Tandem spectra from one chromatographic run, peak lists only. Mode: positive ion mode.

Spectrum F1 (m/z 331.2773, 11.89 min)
[
109.126 <91>
135.071 <95>
138.123 <107>
147.151 <80>
163.167 <88>
179.144 <79>
184.117 <77>
185.159 <95>
188.177 <75>
189.926 <71>
199.041 <70>
203.952 <91>
212.018 <77>
212.128 <73>
237.163 <68>
252.823 <84>
275.199 <68>
331.278 <1000>
]

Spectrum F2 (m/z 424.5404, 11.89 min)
[
99.100 <329>
101.081 <261>
122.128 <255>
123.066 <323>
123.135 <292>
149.128 <273>
159.002 <292>
165.195 <267>
172.207 <1000>
178.096 <273>
200.251 <311>
203.148 <280>
205.124 <292>
265.246 <391>
279.212 <273>
367.254 <311>
377.258 <311>
422.376 <292>
]

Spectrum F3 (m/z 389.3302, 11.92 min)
[
131.985 <45>
141.080 <46>
148.044 <59>
159.037 <45>
164.041 <46>
179.021 <66>
185.173 <47>
258.197 <51>
261.198 <51>
277.240 <46>
279.191 <46>
289.204 <52>
292.235 <46>
317.209 <50>
331.261 <61>
374.317 <47>
387.312 <161>
389.329 <1000>
]

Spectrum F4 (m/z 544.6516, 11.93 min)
[
121.090 <586>
122.120 <939>
134.005 <622>
177.144 <622>
249.190 <586>
265.103 <598>
271.192 <671>
319.183 <756>
343.291 <902>
364.254 <622>
391.359 <1000>
429.178 <683>
433.442 <890>
445.390 <610>
445.456 <586>
459.467 <927>
542.427 <769>
543.030 <573>
]

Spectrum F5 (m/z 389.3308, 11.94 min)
[
123.062 <74>
127.142 <84>
165.127 <71>
182.099 <70>
191.142 <70>
197.118 <71>
205.195 <66>
233.125 <118>
261.201 <70>
285.209 <83>
300.871 <97>
323.252 <66>
331.256 <117>
331.334 <66>
333.273 <129>
346.821 <68>
387.310 <272>
389.331 <1000>
]

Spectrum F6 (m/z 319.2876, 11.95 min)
[
109.123 <406>
124.108 <531>
155.003 <396>
166.124 <386>
179.999 <406>
203.141 <281>
207.133 <511>
219.186 <188>
221.028 <417>
233.194 <396>
261.206 <1000>
262.209 <417>
263.219 <312>
295.154 <552>
317.193 <354>
317.300 <167>
319.288 <375>
]

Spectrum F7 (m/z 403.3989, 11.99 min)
[
109.097 <428>
150.146 <407>
151.045 <314>
183.142 <314>
190.201 <336>
191.111 <379>
247.254 <336>
283.312 <314>
331.278 <557>
337.246 <314>
343.261 <636>
347.180 <322>
347.281 <379>
387.268 <314>
387.294 <322>
401.324 <371>
401.384 <500>
403.402 <1000>
]

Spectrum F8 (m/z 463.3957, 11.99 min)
[
123.073 <307>
125.085 <281>
125.120 <307>
142.075 <344>
148.022 <286>
159.002 <469>
237.159 <412>
259.196 <276>
265.200 <307>
343.268 <276>
403.300 <360>
403.404 <297>
405.374 <339>
417.469 <286>
443.375 <724>
461.365 <640>
461.399 <1000>
461.464 <703>
]

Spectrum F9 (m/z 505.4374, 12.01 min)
[
181.123 <117>
211.108 <104>
221.930 <102>
257.219 <102>
277.200 <119>
306.307 <100>
435.341 <119>
445.479 <153>
457.372 <203>
485.497 <166>
502.468 <122>
502.576 <111>
503.392 <241>
503.431 <120>
503.480 <150>
503.518 <319>
503.594 <113>
505.444 <1000>
]

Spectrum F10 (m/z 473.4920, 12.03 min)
[
134.013 <181>
172.152 <423>
173.156 <277>
174.144 <235>
219.152 <231>
251.165 <261>
271.152 <200>
306.687 <181>
365.269 <212>
371.320 <208>
387.342 <192>
399.374 <212>
401.305 <188>
417.263 <261>
457.423 <215>
471.404 <461>
471.451 <581>
473.497 <1000>
]

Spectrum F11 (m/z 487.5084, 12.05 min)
[
66.026 <234>
138.057 <180>
194.124 <172>
195.949 <207>
216.971 <276>
235.175 <280>
254.197 <192>
275.174 <172>
296.355 <180>
335.410 <184>
359.310 <172>
421.288 <192>
454.444 <218>
471.422 <306>
473.566 <192>
485.347 <203>
485.503 <379>
487.511 <1000>
]

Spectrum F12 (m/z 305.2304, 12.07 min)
[
123.968 <292>
133.127 <363>
137.162 <354>
143.098 <372>
158.138 <274>
173.181 <363>
215.077 <354>
219.186 <283>
236.192 <301>
247.220 <451>
260.193 <327>
261.202 <389>
262.200 <381>
289.211 <239>
303.194 <177>
303.239 <345>
303.326 <265>
305.227 <1000>
]

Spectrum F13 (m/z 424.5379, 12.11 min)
[
123.064 <101>
131.902 <69>
137.077 <75>
138.081 <71>
154.190 <65>
172.200 <1000>
173.208 <146>
182.228 <69>
200.236 <237>
215.246 <65>
216.969 <74>
228.271 <108>
247.248 <64>
256.312 <161>
287.148 <65>
295.214 <65>
341.928 <65>
422.504 <68>
]

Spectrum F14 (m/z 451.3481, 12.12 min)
[
152.066 <289>
179.020 <417>
181.015 <385>
189.019 <240>
200.239 <235>
257.173 <235>
261.068 <240>
261.185 <353>
273.190 <278>
291.352 <267>
303.160 <235>
315.242 <460>
317.252 <251>
385.334 <240>
430.375 <257>
445.545 <289>
448.368 <572>
449.365 <1000>
]

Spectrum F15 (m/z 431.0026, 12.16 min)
[
159.000 <833>
179.156 <69>
217.175 <68>
227.004 <1000>
228.013 <105>
235.183 <62>
295.008 <64>
307.716 <65>
317.280 <66>
333.280 <69>
363.350 <69>
363.372 <105>
377.356 <68>
415.409 <68>
429.249 <76>
429.319 <102>
429.377 <223>
429.436 <181>
]

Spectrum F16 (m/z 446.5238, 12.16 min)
[
121.164 <726>
179.040 <595>
235.150 <643>
243.999 <1000>
245.131 <607>
247.161 <631>
261.250 <571>
291.255 <583>
305.277 <631>
312.202 <583>
343.255 <619>
351.226 <631>
359.303 <607>
387.405 <655>
443.457 <810>
443.490 <655>
444.399 <810>
444.462 <678>
]

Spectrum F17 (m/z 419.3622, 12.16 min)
[
191.227 <505>
205.129 <456>
207.181 <447>
209.163 <476>
213.166 <505>
237.144 <505>
285.143 <476>
310.688 <466>
357.323 <738>
359.331 <456>
359.918 <476>
361.378 <495>
371.329 <524>
401.401 <922>
402.396 <815>
417.350 <1000>
417.389 <884>
417.463 <456>
]

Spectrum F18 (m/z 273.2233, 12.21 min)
[
105.012 <391>
121.090 <373>
135.030 <345>
137.125 <336>
146.125 <327>
147.096 <446>
161.168 <309>
176.175 <427>
177.155 <255>
177.203 <418>
184.156 <500>
214.192 <100>
215.146 <300>
215.184 <400>
271.208 <327>
273.225 <1000>
]

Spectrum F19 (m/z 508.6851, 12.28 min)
[
109.125 <52>
193.126 <70>
207.181 <48>
211.073 <50>
218.985 <45>
251.144 <51>
259.172 <48>
280.216 <52>
291.255 <48>
363.293 <46>
368.192 <53>
483.459 <51>
505.404 <80>
505.438 <90>
505.509 <46>
505.615 <63>
506.447 <124>
508.687 <1000>
]

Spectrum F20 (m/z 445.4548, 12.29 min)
[
139.081 <474>
158.997 <959>
165.122 <536>
175.987 <474>
218.147 <474>
251.182 <577>
281.260 <505>
319.199 <598>
332.954 <556>
343.338 <526>
357.314 <722>
374.378 <485>
377.348 <742>
443.330 <567>
443.405 <680>
443.434 <639>
443.448 <536>
445.457 <1000>
]

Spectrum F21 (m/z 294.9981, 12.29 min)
[
49.046 <314>
121.087 <298>
123.108 <339>
125.021 <355>
140.840 <347>
158.996 <777>
160.004 <289>
160.169 <405>
169.935 <421>
189.128 <380>
191.104 <413>
205.192 <281>
207.110 <529>
217.087 <413>
235.180 <669>
237.158 <314>
267.297 <331>
293.193 <1000>
]

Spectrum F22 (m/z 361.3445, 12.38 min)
[
121.110 <592>
158.999 <842>
159.040 <566>
159.208 <552>
179.022 <566>
181.025 <750>
223.181 <671>
226.997 <579>
256.219 <631>
266.171 <684>
270.727 <750>
275.263 <631>
303.212 <631>
305.254 <658>
317.281 <592>
359.295 <750>
359.326 <724>
361.343 <1000>
]

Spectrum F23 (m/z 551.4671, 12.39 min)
[
137.094 <158>
224.142 <121>
235.182 <121>
308.207 <140>
311.237 <140>
336.296 <123>
418.392 <119>
461.430 <114>
487.471 <156>
492.656 <316>
493.654 <116>
518.425 <123>
548.532 <137>
549.242 <146>
549.420 <181>
549.467 <195>
549.737 <121>
551.475 <1000>
]

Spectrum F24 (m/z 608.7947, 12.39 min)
[
193.133 <397>
200.993 <698>
225.100 <524>
227.001 <524>
284.356 <833>
314.278 <421>
363.008 <413>
377.279 <468>
415.145 <444>
459.384 <397>
520.696 <1000>
521.699 <611>
577.590 <397>
605.520 <667>
605.565 <548>
606.530 <841>
606.810 <397>
608.792 <675>
]

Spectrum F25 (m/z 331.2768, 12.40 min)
[
97.016 <891>
119.108 <1000>
123.103 <782>
143.069 <652>
145.128 <304>
163.102 <804>
171.106 <891>
198.809 <283>
203.143 <934>
241.119 <696>
252.811 <696>
257.194 <521>
261.193 <391>
263.143 <521>
263.175 <847>
289.198 <565>
290.041 <869>
329.250 <717>
]

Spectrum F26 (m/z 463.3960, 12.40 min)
[
110.128 <344>
123.103 <306>
125.128 <313>
137.120 <338>
163.104 <338>
189.209 <381>
195.136 <338>
256.119 <388>
263.172 <369>
305.235 <344>
371.311 <444>
373.316 <313>
389.329 <619>
402.338 <344>
405.334 <325>
461.376 <1000>
461.412 <969>
461.450 <663>
]

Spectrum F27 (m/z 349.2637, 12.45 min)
[
123.066 <413>
175.140 <404>
193.120 <330>
199.920 <514>
203.178 <404>
209.160 <367>
237.165 <440>
239.202 <376>
243.193 <459>
256.223 <578>
259.178 <349>
261.198 <385>
261.249 <422>
292.285 <385>
293.201 <615>
331.264 <339>
347.272 <1000>
349.266 <908>
]

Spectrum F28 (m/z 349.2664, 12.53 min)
[
59.940 <571>
123.107 <657>
125.045 <643>
135.104 <543>
161.130 <514>
179.174 <586>
184.156 <571>
205.163 <671>
211.156 <614>
221.902 <586>
223.167 <529>
252.717 <529>
277.198 <614>
279.223 <643>
291.142 <757>
347.195 <614>
347.289 <1000>
349.262 <729>
]

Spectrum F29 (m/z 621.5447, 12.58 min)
[
123.066 <222>
135.109 <134>
165.121 <129>
226.996 <224>
255.171 <183>
317.269 <137>
337.305 <144>
359.204 <150>
469.418 <152>
492.676 <129>
553.624 <137>
575.497 <134>
618.526 <152>
619.514 <459>
619.607 <155>
619.650 <157>
619.734 <152>
621.544 <1000>
]

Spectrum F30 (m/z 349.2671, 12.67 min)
[
123.065 <560>
125.042 <534>
147.117 <587>
150.156 <427>
165.093 <760>
195.138 <627>
202.185 <680>
207.102 <534>
232.151 <427>
235.138 <427>
235.175 <1000>
239.166 <534>
263.207 <400>
281.187 <427>
291.222 <694>
329.260 <414>
347.272 <827>
347.326 <520>
]

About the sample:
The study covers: Acropora, Porites
Instrument: maXis
Method: maXis qTOF positive mode
Setting: Malden island
Transect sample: B
Material: coral or algae tissue disc
Extract: 70% methanol
Project: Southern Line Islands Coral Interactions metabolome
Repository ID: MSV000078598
